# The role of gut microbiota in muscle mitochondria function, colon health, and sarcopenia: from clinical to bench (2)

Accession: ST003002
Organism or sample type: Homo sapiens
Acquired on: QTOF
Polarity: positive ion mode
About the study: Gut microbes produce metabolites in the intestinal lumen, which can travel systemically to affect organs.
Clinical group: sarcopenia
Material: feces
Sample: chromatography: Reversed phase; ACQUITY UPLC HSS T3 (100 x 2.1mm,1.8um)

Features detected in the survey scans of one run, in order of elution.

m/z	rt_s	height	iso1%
294.136	390	4.9e2	-
295.145	390	7.1e2	-
442.209	390	5.6e2	-
360.237	391	3.5e2	-
296.229	391	3.4e2	-
603.279	392	4.5e2	-
367.208	392	3.4e2	-
475.377	392	6.3e2	-
485.266	392	5.7e2	-
457.366	392	4.6e2	-
484.242	392	3.4e2	-
209.154	392	3.0e2	-
480.212	393	6.4e2	-
89.060	393	4.8e2	-
302.215	394	7.3e2	-
221.154	394	3.3e2	-
456.332	394	1.4e3	25
267.195	394	4.1e2	-
241.180	395	5.1e2	-
243.099	395	3.1e2	-
307.189	395	4.2e2	-
343.295	396	1.2e3	-
465.282	396	4.3e2	-
365.193	396	4.1e2	-
414.321	396	3.7e2	-
95.086	396	7.3e2	-
130.159	396	4.3e2	-
347.183	396	2.9e2	-
313.237	397	4.6e2	-
295.226	397	1.2e3	-
473.362	397	1.2e3	33
448.222	397	9.3e2	47
353.230	397	6.7e2	-
211.169	398	6.4e2	-
229.140	398	3.1e2	-
175.148	398	6.8e2	-
344.279	398	6.7e2	-
81.070	398	6.0e2	-
440.336	398	3.0e2	-
193.159	399	7.9e2	-
109.101	399	5.1e2	-
536.271	399	3.2e2	-
335.219	399	6.4e2	-
338.967	399	4.4e2	-
279.093	399	4.3e2	-
209.154	399	3.1e2	-
369.224	399	2.6e2	-
262.981	400	5.2e2	-
367.208	400	2.3e2	-
356.279	400	2.9e2	-
877.673	401	6.1e2	-
403.320	401	4.5e2	-
504.331	401	4.0e2	-
456.368	401	9.8e2	-
385.310	401	4.9e2	-
605.295	401	3.9e2	-
158.153	402	6.6e2	-
272.259	402	3.9e2	-
293.210	402	9.9e2	-
412.304	402	7.2e2	-
613.196	402	6.7e2	-
591.214	402	4.3e2	-
107.070	402	2.6e2	-
298.144	403	5.9e2	-
442.351	403	5.1e2	-
392.280	403	3.5e2	-
240.987	403	2.4e2	-
321.169	404	8.7e2	-
311.221	404	6.2e2	-
157.974	404	2.6e2	-
294.215	404	2.5e2	-
305.172	404	3.7e2	-
529.890	405	3.8e2	-
416.279	405	4.6e2	-
480.212	406	6.0e2	-
369.224	406	3.6e2	-
223.169	406	6.0e2	-
263.162	406	5.1e2	-
255.195	406	3.6e2	-
221.153	406	3.4e2	-
388.305	407	5.7e2	-
275.200	407	2.9e2	-
367.209	407	2.8e2	-
346.258	407	8.1e2	-
364.268	407	3.6e2	-
269.212	407	3.3e2	-
325.200	407	2.9e2	-
392.282	408	4.6e2	-
239.164	408	3.7e2	-
328.248	408	9.0e2	-
291.194	408	3.7e2	-
390.264	409	1.3e3	-
535.269	409	8.9e2	51
421.255	409	3.1e2	-
333.203	409	9.5e2	-
351.214	410	7.3e2	-
349.198	410	5.1e2	-
253.216	410	3.7e2	-
107.967	410	3.1e2	-
429.261	411	4.6e2	-
371.258	412	6.9e2	-
815.564	412	1.2e3	54
445.234	412	1.1e3	-
391.284	412	8.7e2	-
939.525	412	7.7e2	72
853.516	413	4.9e2	-
431.276	414	9.8e2	-
724.570	415	7.4e2	-
897.520	415	1.4e3	-
924.538	415	1.3e3	46
316.285	415	1.1e3	-
319.190	416	9.7e2	-
277.179	416	4.4e2	-
368.279	416	4.3e2	-
655.274	416	4.8e2	-
274.274	417	1.2e3	-
180.978	417	9.9e2	-
307.189	417	3.9e2	-
262.981	417	3.6e2	-
101.950	418	1.0e3	-
241.180	418	3.5e2	-
484.362	418	7.9e2	-
295.097	418	3.4e2	-
104.993	418	3.3e2	-
353.231	418	2.4e2	-
255.195	419	4.3e2	-
256.964	419	1.1e3	-
295.226	419	9.9e2	-
346.258	419	9.1e2	-
265.179	419	4.4e2	-
237.184	419	3.1e2	-
305.172	419	3.0e2	-
360.237	419	2.9e2	-
369.224	419	2.6e2	-
287.139	420	6.1e2	-
416.197	420	3.9e2	-
158.997	420	3.8e2	-
465.281	420	3.2e2	-
239.164	420	3.1e2	-
293.210	420	1.0e3	-
473.286	420	4.3e2	-
95.086	420	3.9e2	-
395.255	420	3.5e2	-
328.248	421	7.6e2	-
253.216	421	6.1e2	-
228.196	421	5.2e2	-
364.269	421	3.5e2	-
349.198	421	3.2e2	-
263.162	421	2.5e2	-
81.070	421	4.1e2	-
205.143	422	1.1e3	-
321.169	422	5.5e2	-
223.169	422	5.4e2	-
163.133	422	4.5e2	-
371.298	422	4.3e2	-
714.303	423	4.9e2	-
716.315	423	4.2e2	-
440.336	423	4.1e2	-
221.154	423	3.8e2	-
581.237	423	3.5e2	-
473.361	423	3.0e2	-
323.183	423	3.0e2	-
619.311	423	1.6e3	34
470.383	423	1.4e3	27
589.300	423	3.7e2	-
513.354	424	1.0e3	-
493.313	424	5.6e2	-
641.292	424	5.0e2	-
489.283	424	4.3e2	-
431.275	424	1.4e3	29
491.307	424	1.1e3	-
545.343	424	3.6e2	-
497.354	424	3.4e2	-
507.292	425	5.3e2	-
533.307	425	4.9e2	-
463.265	425	4.8e2	-
517.312	425	4.7e2	-
465.281	425	4.3e2	-
533.255	425	4.1e2	-
449.287	425	3.4e2	-
563.354	425	3.3e2	-
495.331	425	3.2e2	-
537.336	425	3.0e2	-
509.306	425	3.0e2	-
561.337	425	2.7e2	-
535.322	425	4.8e2	-
287.139	425	4.3e2	-
521.345	425	3.1e2	-
655.275	425	3.0e2	-
280.263	426	9.7e2	-
287.237	426	6.0e2	-
189.091	426	8.5e2	-
85.029	426	3.9e2	-
479.337	426	3.3e2	-
299.221	427	5.0e2	-
275.200	427	3.1e2	-
311.127	427	1.3e3	-
313.143	427	7.8e2	-
311.221	427	6.4e2	-
95.086	427	3.9e2	-
